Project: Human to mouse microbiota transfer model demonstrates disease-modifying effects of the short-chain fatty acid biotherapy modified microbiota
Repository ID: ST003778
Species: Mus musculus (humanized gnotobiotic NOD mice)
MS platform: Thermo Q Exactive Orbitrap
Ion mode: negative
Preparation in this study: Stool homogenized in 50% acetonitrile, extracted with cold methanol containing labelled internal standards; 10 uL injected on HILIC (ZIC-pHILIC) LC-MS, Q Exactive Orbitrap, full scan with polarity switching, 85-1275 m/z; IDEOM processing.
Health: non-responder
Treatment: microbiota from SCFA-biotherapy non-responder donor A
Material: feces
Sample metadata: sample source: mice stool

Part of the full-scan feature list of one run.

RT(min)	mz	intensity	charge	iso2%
5.94	405.0490	1.3e6	1	-
5.94	114.0557	1.1e6	-	-
5.94	353.1721	9.1e5	-	-
5.94	192.0667	7.7e5	-	-
5.94	181.0503	5.9e5	-	-
5.94	327.1066	5.6e5	-	-
5.94	149.0605	4.2e5	-	-
5.94	363.1079	4.1e5	-	-
5.94	284.0773	4.0e5	-	-
5.94	229.1190	3.8e5	-	-
5.94	320.0775	3.3e5	-	-
5.94	218.0463	3.2e5	-	-
5.94	258.0980	2.8e5	-	-
5.94	227.1393	2.7e5	-	-
5.94	140.0351	2.7e5	-	-
5.96	165.0554	2.7e6	-	-
5.96	179.0346	2.2e6	-	-
5.96	250.0716	2.1e6	1	-
5.96	186.0768	1.6e6	-	-
5.96	217.1077	9.1e5	-	-
5.96	260.1135	8.1e5	-	-
5.96	240.0599	6.8e5	-	-
5.96	230.1030	6.3e5	-	-
5.96	116.0503	4.6e5	-	-
5.96	344.1112	4.2e5	-	-
5.96	434.1444	3.5e5	-	-
5.96	238.0438	2.9e5	-	-
5.96	253.1191	2.9e5	-	-
5.96	251.1126	2.8e5	-	-
5.96	182.0821	2.8e5	-	-
5.97	256.1177	1.2e6	-	-
5.97	341.0873	1.1e6	-	-
5.97	255.0872	8.7e5	-	-
5.97	307.0713	6.7e5	-	-
5.97	266.0664	6.7e5	-	-
5.97	193.0173	6.6e5	-	-
5.97	262.0719	6.0e5	-	-
5.97	338.1234	5.5e5	-	-
5.97	235.1083	3.6e5	-	-
5.97	319.0828	3.4e5	-	-
5.97	243.1597	3.2e5	-	-
5.97	305.1044	3.1e5	-	-
5.97	257.1135	2.9e5	-	-
5.99	203.0558	1.7e6	-	-
5.99	225.0403	4.8e5	-	-
5.99	357.1181	2.9e5	-	-
6.00	237.0402	2.6e6	-	-
6.00	189.0765	9.2e5	-	-
6.00	243.0878	8.5e5	-	-
6.00	144.0452	6.0e5	-	-
6.00	183.0658	5.7e5	-	-
6.00	300.1083	5.6e5	-	-
6.00	247.0821	4.6e5	-	-
6.00	164.0351	4.1e5	-	-
6.00	153.0191	4.1e5	-	-
6.00	298.0929	4.0e5	-	-
6.00	213.0874	3.3e5	-	-
6.00	167.0711	3.3e5	-	-
6.00	416.1900	3.0e5	-	-
6.00	221.0821	2.8e5	-	-
6.00	422.1439	2.7e5	-	-
6.02	343.1027	1.4e6	-	-
6.02	137.0605	1.1e6	-	-
6.02	123.0449	6.8e5	-	-
6.02	188.0925	4.2e5	-	-
6.02	301.0923	4.2e5	-	-
6.02	202.0726	4.1e5	-	-
6.02	211.0975	3.1e5	-	-
6.02	363.1788	3.0e5	-	-
6.02	253.0357	2.9e5	-	-
6.02	445.1128	2.8e5	-	-
6.03	221.0452	1.1e6	-	-
6.03	313.0920	7.3e5	-	-
6.03	202.0176	5.0e5	-	-
6.03	141.0555	3.5e5	-	-
6.03	288.1552	3.5e5	-	-
6.03	329.0861	3.3e5	-	-
6.03	351.1555	2.9e5	-	-
6.03	281.1261	2.8e5	-	-
6.03	619.4195	2.7e5	-	-
6.05	170.0820	3.8e5	-	-
6.05	313.1406	3.1e5	-	-
6.05	383.0971	3.0e5	-	-
6.06	210.0769	1.3e6	-	-
6.06	367.1498	3.8e5	-	-
6.06	258.1444	2.9e5	-	-
6.06	310.1421	2.8e5	-	-
6.08	247.1187	1.5e6	-	-
6.08	322.1419	4.1e5	-	-
6.08	289.0927	3.5e5	-	-
6.08	116.0715	2.9e5	-	-
6.08	239.1033	2.9e5	-	-
6.08	233.0662	2.8e5	-	-
6.09	190.0541	1.7e6	1	-
6.09	285.0971	8.0e5	-	-
6.09	130.0871	3.4e5	-	-
6.09	396.1010	2.7e5	-	-
6.11	243.1238	1.7e6	-	-
6.11	228.0596	3.1e5	-	-
6.12	185.0646	2.9e5	-	-
